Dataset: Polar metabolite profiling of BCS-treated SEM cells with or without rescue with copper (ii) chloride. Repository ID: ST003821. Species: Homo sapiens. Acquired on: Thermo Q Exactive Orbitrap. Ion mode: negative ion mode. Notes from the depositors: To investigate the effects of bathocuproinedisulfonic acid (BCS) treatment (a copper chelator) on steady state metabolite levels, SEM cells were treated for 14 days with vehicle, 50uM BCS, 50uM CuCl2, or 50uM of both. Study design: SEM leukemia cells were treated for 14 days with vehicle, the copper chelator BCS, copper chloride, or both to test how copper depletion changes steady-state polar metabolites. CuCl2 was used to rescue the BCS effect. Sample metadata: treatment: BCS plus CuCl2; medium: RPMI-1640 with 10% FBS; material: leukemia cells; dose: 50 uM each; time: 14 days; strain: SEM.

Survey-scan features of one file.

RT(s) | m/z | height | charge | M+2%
425 | 275.138 | 1.2e5 | - | -
425 | 169.087 | 9.8e4 | - | -
427 | 527.025 | 1.9e5 | - | -
427 | 558.993 | 1.8e5 | 1 | -
427 | 119.034 | 3.2e5 | - | -
427 | 161.036 | 1.9e5 | - | -
428 | 369.008 | 3.2e5 | - | -
428 | 568.983 | 3.1e5 | - | -
428 | 492.036 | 1.3e5 | - | -
428 | 511.030 | 8.1e5 | 1 | -
428 | 555.022 | 3.2e5 | - | -
428 | 345.028 | 2.7e5 | - | -
428 | 251.004 | 1.7e5 | - | -
428 | 458.981 | 1.6e5 | - | -
428 | 343.030 | 1.3e5 | - | -
428 | 158.127 | 1.1e5 | - | -
428 | 213.186 | 9.3e4 | - | -
429 | 365.030 | 6.9e5 | - | -
429 | 291.053 | 4.3e5 | - | -
429 | 560.991 | 2.2e5 | - | -
429 | 493.019 | 1.1e5 | - | -
430 | 163.025 | 1.1e6 | - | -
430 | 173.001 | 7.9e5 | - | -
430 | 750.980 | 6.6e5 | 1 | -
430 | 275.058 | 6.3e5 | - | -
430 | 247.063 | 5.4e5 | - | -
430 | 173.026 | 4.4e5 | - | -
430 | 161.046 | 3.9e5 | - | -
430 | 202.040 | 3.7e5 | - | -
430 | 333.083 | 2.3e5 | - | -
430 | 378.988 | 2.3e5 | - | -
430 | 355.067 | 1.8e5 | - | -
430 | 114.020 | 1.8e5 | - | -
430 | 134.049 | 1.8e5 | - | -
430 | 317.069 | 1.2e5 | - | -
430 | 300.042 | 1.2e5 | - | -
430 | 302.057 | 1.1e5 | - | -
430 | 328.036 | 1.1e5 | - | -
430 | 417.229 | 1.1e5 | - | -
430 | 245.067 | 9.4e4 | - | -
431 | 386.973 | 5.1e5 | - | -
431 | 434.128 | 4.0e5 | - | -
431 | 329.033 | 2.7e5 | - | -
431 | 229.959 | 1.2e5 | - | -
431 | 325.057 | 1.2e5 | - | -
431 | 627.022 | 1.2e5 | - | -
431 | 615.023 | 1.1e5 | - | -
431 | 394.762 | 9.5e4 | - | -
431 | 159.011 | 1.9e6 | - | -
431 | 99.009 | 1.6e6 | - | -
431 | 288.975 | 1.1e6 | - | -
431 | 605.037 | 9.7e5 | 1 | -
431 | 201.041 | 9.5e5 | - | -
431 | 289.056 | 9.5e5 | 1 | -
431 | 231.032 | 9.3e5 | - | -
431 | 247.027 | 6.3e5 | - | -
431 | 303.053 | 5.9e5 | - | -
431 | 525.008 | 5.7e5 | 1 | -
431 | 158.014 | 5.7e5 | - | -
431 | 289.037 | 5.6e5 | - | -
431 | 319.048 | 4.9e5 | - | -
431 | 271.046 | 4.2e5 | - | -
431 | 122.007 | 4.2e5 | - | -
431 | 782.951 | 4.0e5 | - | -
431 | 257.011 | 3.7e5 | - | -
431 | 91.249 | 3.6e5 | - | -
431 | 177.041 | 3.5e5 | - | -
431 | 391.089 | 3.4e5 | - | -
431 | 301.038 | 3.3e5 | - | -
431 | 224.028 | 3.3e5 | - | -
431 | 171.066 | 3.1e5 | - | -
431 | 318.053 | 3.0e5 | - | -
431 | 297.026 | 2.9e5 | - | -
431 | 153.991 | 2.8e5 | - | -
431 | 127.040 | 2.6e5 | - | -
431 | 262.065 | 2.5e5 | - | -
431 | 337.022 | 2.4e5 | - | -
431 | 217.083 | 2.1e5 | - | -
431 | 264.044 | 1.8e5 | - | -
431 | 341.052 | 1.5e5 | - | -
431 | 245.048 | 1.5e5 | - | -
431 | 397.059 | 1.5e5 | - | -
431 | 261.042 | 1.5e5 | - | -
431 | 273.025 | 1.4e5 | - | -
431 | 363.094 | 1.4e5 | - | -
431 | 449.095 | 1.3e5 | - | -
431 | 553.003 | 1.3e5 | - | -
431 | 541.008 | 1.2e5 | - | -
431 | 242.067 | 1.1e5 | - | -
431 | 435.998 | 1.0e5 | - | -
431 | 306.027 | 1.0e5 | - | -
431 | 490.905 | 9.3e4 | - | -
432 | 329.052 | 1.6e6 | 1 | -
432 | 392.009 | 4.7e5 | 1 | -
432 | 291.008 | 2.4e5 | - | -
432 | 361.079 | 2.1e5 | - | -
432 | 385.078 | 1.5e5 | - | -
432 | 360.066 | 1.2e5 | - | -
432 | 349.059 | 1.1e5 | - | -
432 | 342.982 | 1.0e5 | - | -
432 | 642.985 | 9.9e4 | - | -
433 | 607.034 | 1.8e6 | 1 | 14
433 | 116.072 | 1.6e6 | - | -
433 | 117.019 | 1.3e6 | - | -
433 | 241.021 | 1.3e6 | - | -
433 | 169.051 | 1.2e6 | - | -
433 | 205.036 | 1.0e6 | - | -
433 | 752.977 | 8.7e5 | - | -
433 | 83.014 | 8.1e5 | - | -
433 | 247.046 | 7.5e5 | - | -
433 | 189.041 | 6.2e5 | - | -
433 | 71.014 | 5.2e5 | - | -
433 | 629.019 | 5.2e5 | 1 | -
433 | 85.029 | 4.8e5 | - | -
433 | 171.030 | 4.8e5 | - | -
433 | 207.051 | 4.8e5 | - | -
433 | 213.041 | 4.6e5 | - | -
433 | 221.067 | 4.3e5 | - | -
433 | 145.014 | 3.7e5 | - | -
433 | 123.045 | 3.7e5 | - | -
433 | 116.035 | 2.9e5 | - | -
433 | 516.995 | 2.8e5 | - | -
433 | 193.036 | 2.4e5 | - | -
433 | 233.067 | 2.3e5 | - | -
433 | 333.028 | 2.2e5 | - | -
433 | 269.030 | 1.9e5 | - | -
433 | 369.064 | 1.8e5 | - | -
433 | 359.986 | 1.8e5 | - | -
433 | 357.046 | 1.7e5 | - | -
433 | 167.001 | 1.6e5 | - | -
433 | 243.015 | 1.6e5 | - | -
433 | 327.072 | 1.6e5 | - | -
433 | 471.078 | 1.5e5 | - | -
433 | 472.020 | 1.5e5 | - | -
433 | 353.017 | 1.4e5 | - | -
433 | 637.009 | 1.4e5 | - | -
433 | 345.064 | 1.3e5 | - | -
433 | 377.053 | 1.2e5 | - | -
433 | 453.008 | 1.2e5 | - | -
433 | 557.022 | 1.0e5 | - | -
433 | 389.053 | 1.0e5 | - | -
434 | 317.052 | 1.8e6 | - | -
434 | 415.052 | 1.4e6 | 1 | -
434 | 365.038 | 8.4e5 | - | -
434 | 357.521 | 6.5e5 | 2 | -
434 | 381.970 | 5.7e5 | 1 | -
434 | 245.030 | 5.4e5 | - | -
434 | 527.007 | 5.2e5 | 1 | -
434 | 273.062 | 4.0e5 | - | -
434 | 377.073 | 3.4e5 | 1 | -
434 | 365.067 | 1.6e5 | - | -
434 | 343.011 | 1.4e5 | - | -
434 | 361.023 | 1.4e5 | - | -
434 | 534.994 | 1.4e5 | - | -
434 | 312.025 | 1.4e5 | - | -
434 | 576.080 | 1.3e5 | - | -
434 | 376.984 | 1.1e5 | - | -
434 | 285.061 | 1.1e5 | - | -
434 | 325.038 | 1.1e5 | - | -
434 | 431.064 | 9.9e4 | - | -
434 | 229.035 | 1.8e6 | 1 | -
434 | 293.051 | 1.6e6 | 1 | -
434 | 151.040 | 1.6e6 | 1 | -
434 | 122.086 | 1.6e6 | - | -
434 | 231.051 | 1.4e6 | 1 | -
434 | 275.041 | 1.4e6 | - | -
434 | 323.062 | 1.2e6 | 1 | -
434 | 150.002 | 1.0e6 | - | -
434 | 217.035 | 9.8e5 | - | -
434 | 359.063 | 9.4e5 | - | -
434 | 287.041 | 9.0e5 | 1 | -
434 | 277.057 | 8.2e5 | 1 | -
434 | 199.025 | 7.6e5 | - | -
434 | 263.997 | 7.0e5 | 1 | -
434 | 187.025 | 6.5e5 | - | -
434 | 291.036 | 6.4e5 | - | -
434 | 127.004 | 5.9e5 | - | -
434 | 327.960 | 5.8e5 | - | -
434 | 317.032 | 5.8e5 | 1 | -
434 | 389.073 | 5.2e5 | - | -
434 | 403.052 | 4.9e5 | 1 | -
434 | 292.011 | 4.8e5 | - | -
434 | 368.983 | 4.6e5 | - | -
434 | 137.024 | 4.5e5 | - | -
434 | 301.057 | 4.4e5 | - | -
434 | 73.029 | 4.3e5 | - | -
434 | 243.051 | 4.3e5 | - | -
434 | 299.041 | 4.2e5 | - | -
434 | 215.056 | 4.1e5 | - | -
434 | 257.030 | 4.1e5 | - | -
434 | 125.024 | 3.6e5 | - | -
434 | 371.063 | 3.2e5 | - | -
434 | 315.072 | 3.1e5 | - | -
434 | 311.041 | 3.1e5 | - | -
434 | 347.043 | 3.0e5 | - | -
434 | 254.997 | 3.0e5 | - | -
434 | 343.068 | 2.9e5 | - | -
434 | 139.040 | 2.9e5 | - | -
434 | 180.990 | 2.8e5 | - | -
434 | 319.067 | 2.8e5 | - | -
